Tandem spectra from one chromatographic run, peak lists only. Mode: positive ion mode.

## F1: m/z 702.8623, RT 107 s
mz	90.977	158.964	226.951	294.939	362.926	430.914
Abundance	7	14	100	7	20	6

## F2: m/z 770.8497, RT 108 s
mz	90.977	158.964	226.951	294.938	362.926	430.913
Abundance	5	12	100	6	27	12

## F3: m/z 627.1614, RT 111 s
mz	239.003	257.013	275.024	281.014	299.025	313.039	317.034	325.039	331.050	336.915	339.017	365.036	369.027	383.046	397.061	401.056	415.072	433.081
Abundance	11	6	9	11	17	46	7	14	11	7	5	7	6	28	11	40	100	90

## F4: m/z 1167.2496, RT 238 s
mz	399.039	411.039	423.040	429.050	441.048	453.048	459.061	471.059	483.059	501.069	513.070	519.080	531.081	543.082	585.122	603.118	746.406	747.102
Abundance	8	31	13	45	70	27	32	49	53	59	52	17	15	58	26	100	9	28

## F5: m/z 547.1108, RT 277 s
mz	73.029	107.050	219.019	237.028	307.048	325.064	369.134	375.781	379.079	397.091	399.489	409.089	439.100	481.115	511.121	529.106
Abundance	26	39	56	52	41	91	28	30	82	69	33	77	40	34	100	89

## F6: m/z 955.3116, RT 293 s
mz	107.049	261.028	279.039	325.061	331.070	349.081	367.070	391.090	437.111	479.123	497.133
Abundance	15	12	9	5	8	21	5	7	6	11	100

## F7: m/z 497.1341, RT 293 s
mz	107.049	158.996	177.007	219.018	223.027	229.047	237.028	247.048	261.028	265.060	279.039	307.048	325.060	331.070	349.081	391.094	437.110	497.139
Abundance	100	5	6	22	10	14	22	7	36	6	34	5	19	19	50	10	7	100

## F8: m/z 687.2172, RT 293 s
mz	107.049	219.018	223.028	237.028	247.049	261.028	279.039	289.059	325.061	331.070	349.080	367.068	391.091	437.112	479.122	497.133
Abundance	28	7	5	5	4	23	20	4	7	13	34	8	12	11	4	100

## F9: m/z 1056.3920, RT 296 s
mz	107.049	121.029	127.039	137.060	139.039	145.051	151.039	169.050	245.081	265.070	283.081	313.091	445.132	747.502
Abundance	35	56	4	100	10	3	18	4	5	8	30	12	11	3

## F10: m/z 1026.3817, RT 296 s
mz	107.049	121.029	127.040	139.039	145.050	265.070	283.081	389.121	445.134
Abundance	64	100	5	19	3	17	65	4	15

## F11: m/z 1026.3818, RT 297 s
mz	107.049	121.029	127.039	139.039	145.050	265.070	283.081	445.134
Abundance	64	100	5	22	3	19	70	16

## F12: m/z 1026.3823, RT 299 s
mz	107.049	121.029	127.039	139.039	145.049	247.060	265.070	283.081	389.123	445.134
Abundance	68	100	4	21	5	3	20	77	3	16

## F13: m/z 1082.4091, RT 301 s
mz	107.049	121.029	137.060	147.044	165.055	177.054	189.054	283.097	291.086	309.097	321.097	336.886	336.920	339.107	351.107	445.147	471.151	746.290
Abundance	48	9	36	99	7	100	9	7	7	38	5	5	7	39	8	8	13	5

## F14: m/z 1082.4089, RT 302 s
mz	107.050	137.060	147.044	177.055	195.065	283.096	309.097	321.097	339.107	471.150
Abundance	30	9	27	100	3	4	6	6	25	4

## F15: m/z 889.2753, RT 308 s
mz	107.049	287.055	299.056	311.055	329.065	353.066	395.076	585.157	603.169	621.182
Abundance	100	4	3	5	50	21	34	8	17	16

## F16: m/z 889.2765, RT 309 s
mz	64.896	70.035	75.939	79.926	94.871	107.049	122.944	145.084	287.054	329.065	353.065	395.074	503.589	548.552	585.157	603.170	621.181	847.832
Abundance	4	3	4	4	4	100	5	5	11	38	23	28	5	5	6	17	15	6

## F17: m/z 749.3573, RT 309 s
mz	107.049	213.073	336.936	336.970	375.125	419.168	463.157	481.098	481.168	643.218	746.128	749.356
Abundance	8	9	2	3	4	3	3	3	56	5	3	100

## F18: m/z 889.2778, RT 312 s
mz	107.049	287.055	299.055	329.064	336.919	393.095	555.149	603.170	621.182	727.218
Abundance	100	90	13	5	4	16	5	3	30	4

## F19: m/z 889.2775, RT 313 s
mz	107.049	287.055	299.056	329.066	336.942	393.097	555.146	621.182
Abundance	99	100	9	4	3	19	3	31

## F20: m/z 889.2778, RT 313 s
mz	107.049	287.055	299.055	329.066	393.096	395.075	555.150	621.181
Abundance	100	94	9	5	20	3	4	28

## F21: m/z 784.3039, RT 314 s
mz	107.049	147.044	165.055	253.086	309.096
Abundance	45	100	4	5	15

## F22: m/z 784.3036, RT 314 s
mz	107.049	147.044	165.055	253.085	309.096
Abundance	43	100	4	6	17

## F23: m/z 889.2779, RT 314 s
mz	107.049	108.053	127.039	145.049	163.060	287.055	307.103	393.096	395.076	414.147	621.179
Abundance	100	13	5	6	9	34	7	7	4	4	10

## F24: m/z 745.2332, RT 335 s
mz	59.948	61.994	64.912	107.049	113.855	186.043	285.095	331.099	336.999	337.039	415.133	431.130	477.136	557.853	745.232
Abundance	4	4	4	62	4	5	10	29	14	10	6	6	100	7	18

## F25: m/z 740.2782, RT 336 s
mz	107.049	147.044	245.103	265.070	336.974	337.011	437.144
Abundance	100	63	8	14	5	5	6

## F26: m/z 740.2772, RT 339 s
mz	107.049	147.044	245.101	253.086	265.070	336.997
Abundance	100	50	16	3	24	5

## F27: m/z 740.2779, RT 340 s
mz	82.930	107.049	113.996	147.044	192.966	245.101	265.072	277.072	323.007	330.874	336.889	336.926	336.968	366.312	372.792	525.654	564.904	650.759
Abundance	3	100	4	53	3	13	25	4	3	3	4	9	5	4	3	4	4	4

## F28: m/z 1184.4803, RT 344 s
mz	107.049	145.050	145.086	191.091	213.091	335.134	337.030	337.073	441.175
Abundance	100	4	21	8	4	13	4	4	4

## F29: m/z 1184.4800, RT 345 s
mz	107.049	127.039	145.050	145.086	191.091	213.091	317.123	335.133	441.174
Abundance	100	3	3	20	8	4	3	13	3

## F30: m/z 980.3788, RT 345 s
mz	107.049	137.060	175.039	181.049	189.055	207.065	351.107	369.118
Abundance	14	9	4	5	8	100	10	17

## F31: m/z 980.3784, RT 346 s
mz	107.049	137.060	175.039	181.049	189.055	207.065	351.107	369.118
Abundance	14	9	4	4	8	100	10	15

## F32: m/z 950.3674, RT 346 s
mz	107.049	207.065	351.107	369.118
Abundance	17	100	6	22

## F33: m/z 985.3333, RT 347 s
mz	107.050	137.060	159.041	207.065	213.073	375.127	391.100	419.165	433.281	481.167	511.184	548.080	581.184	655.234	671.228	717.235	747.582	985.325
Abundance	21	15	16	30	91	10	34	8	7	74	7	7	22	11	8	100	8	74

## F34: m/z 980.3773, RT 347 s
mz	107.049	137.060	175.039	189.055	207.065	351.108	369.118
Abundance	8	11	5	9	100	11	19

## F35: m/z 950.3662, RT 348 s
mz	107.049	207.065	351.107	369.118
Abundance	19	100	5	23

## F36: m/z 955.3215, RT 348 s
mz	107.049	195.063	207.065	213.073	375.126	391.100	419.167	435.162	463.155	481.168	515.152	581.183	625.225	641.218	669.213	687.225	849.288	955.318
Abundance	33	8	37	100	12	37	10	7	13	85	7	13	9	9	6	100	11	72

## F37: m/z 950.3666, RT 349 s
mz	107.049	207.065	351.107	369.118
Abundance	19	100	6	21

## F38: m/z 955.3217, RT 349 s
mz	107.049	175.039	185.042	207.065	213.073	351.107	375.126	391.099	419.168	435.164	463.157	481.168	515.152	581.186	630.670	687.225	849.273	955.319
Abundance	21	4	8	39	76	4	11	22	10	5	13	100	6	8	4	62	6	48

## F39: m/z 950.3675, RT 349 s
mz	107.049	137.060	145.029	177.055	189.055	207.065	321.097	339.108	351.107	369.118	747.673
Abundance	35	14	3	82	11	100	6	15	17	19	4

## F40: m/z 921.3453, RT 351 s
mz	86.864	93.933	107.049	108.053	120.152	177.055	178.058	195.063	213.073	280.004	321.096	339.107	340.111	357.115	463.161	481.170	581.768	653.239
Abundance	3	3	37	5	4	100	24	6	7	4	6	18	13	18	6	18	4	16

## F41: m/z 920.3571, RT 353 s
mz	107.049	177.055	195.065	321.098	337.010	337.051	339.107
Abundance	22	100	3	5	5	3	24

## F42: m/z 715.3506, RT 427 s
mz	82.926	129.070	175.797	198.845	309.729	336.958	336.999	337.035	455.372	485.248	553.297	591.241	715.351
Abundance	8	5	5	6	6	5	14	9	9	7	6	6	100

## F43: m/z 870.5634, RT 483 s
mz	184.073	459.217	460.225	492.253	516.251	519.239	520.247	531.239	532.244	533.254	548.278	560.240	591.260	592.266	593.275	838.539	870.563
Abundance	1	3	2	2	1	10	8	10	2	6	5	2	15	31	5	2	100

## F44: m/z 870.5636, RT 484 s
mz	184.073	459.217	460.225	492.252	516.250	519.238	520.246	531.239	532.242	533.254	548.278	559.234	560.240	591.260	592.266	593.275	838.538	870.563
Abundance	1	3	2	2	2	10	7	11	2	5	5	1	2	14	29	5	3	100

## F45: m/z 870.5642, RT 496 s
mz	459.217	460.224	492.252	516.250	519.239	520.246	531.239	532.245	533.254	548.278	560.241	591.260	592.266	593.276	838.536	870.563
Abundance	3	2	2	1	10	7	10	2	5	5	2	14	31	5	3	100

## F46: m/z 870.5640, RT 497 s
mz	459.218	460.225	492.251	503.243	516.251	519.239	520.246	531.239	532.245	533.255	548.278	560.240	591.260	592.266	593.275	838.539	870.563
Abundance	3	2	2	1	1	10	8	11	2	6	5	2	14	31	5	3	100

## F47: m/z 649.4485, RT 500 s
mz	59.050	131.107	177.088	193.120	207.099	223.130	253.141	269.172	283.151	299.183	369.225
Abundance	4	5	90	37	50	100	63	9	4	9	4

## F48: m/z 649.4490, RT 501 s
mz	59.050	131.107	177.088	193.120	207.099	223.130	251.125	253.141	269.172	283.151	299.182	369.224
Abundance	5	5	94	37	53	100	3	63	9	4	9	5

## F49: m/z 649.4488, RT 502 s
mz	59.050	131.107	177.088	193.120	207.099	223.130	251.125	253.141	269.172	283.151	299.183	369.224
Abundance	4	5	100	39	57	100	3	62	7	5	7	6

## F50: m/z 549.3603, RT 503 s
mz	83.086	97.102	131.107	163.073	177.088	179.104	193.120	207.099	209.114	223.130	239.125	251.125	253.140	269.135	283.151	315.177	325.198	369.225
Abundance	4	3	5	35	100	10	10	94	10	47	25	4	71	15	11	11	4	6

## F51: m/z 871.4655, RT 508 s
mz	298.983	313.274	316.994	317.178	335.258	373.204	449.195	453.168	471.182	533.255	541.189	592.268	593.275	611.248	727.417
Abundance	4	11	4	12	6	4	5	4	8	43	4	38	100	4	4

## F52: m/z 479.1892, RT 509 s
mz	397.135	415.146	433.157	438.162	456.173
Abundance	30	100	72	14	6

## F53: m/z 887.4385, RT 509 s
mz	313.274	333.151	335.257	337.002	337.034	469.144	573.488	591.261	608.255	609.269
Abundance	9	100	4	3	3	34	16	16	5	8

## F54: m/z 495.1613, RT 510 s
mz	413.108	431.119	454.134
Abundance	100	19	11

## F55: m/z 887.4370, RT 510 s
mz	313.273	333.151	443.653	469.142	573.486	591.258
Abundance	9	100	3	30	13	7

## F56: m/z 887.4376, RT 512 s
mz	142.826	195.818	196.038	246.813	313.274	333.150	336.993	337.029	469.143	573.487	591.263	609.267	645.418	651.069	746.373	862.751
Abundance	4	4	5	5	8	100	13	7	31	14	9	5	6	6	8	6

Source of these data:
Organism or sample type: Kummerowia striata
Acquired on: Orbitrap Fusion
Study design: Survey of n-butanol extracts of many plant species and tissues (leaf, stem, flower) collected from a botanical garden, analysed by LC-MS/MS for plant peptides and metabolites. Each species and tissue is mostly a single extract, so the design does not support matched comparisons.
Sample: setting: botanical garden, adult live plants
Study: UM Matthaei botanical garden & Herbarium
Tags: Plant peptides
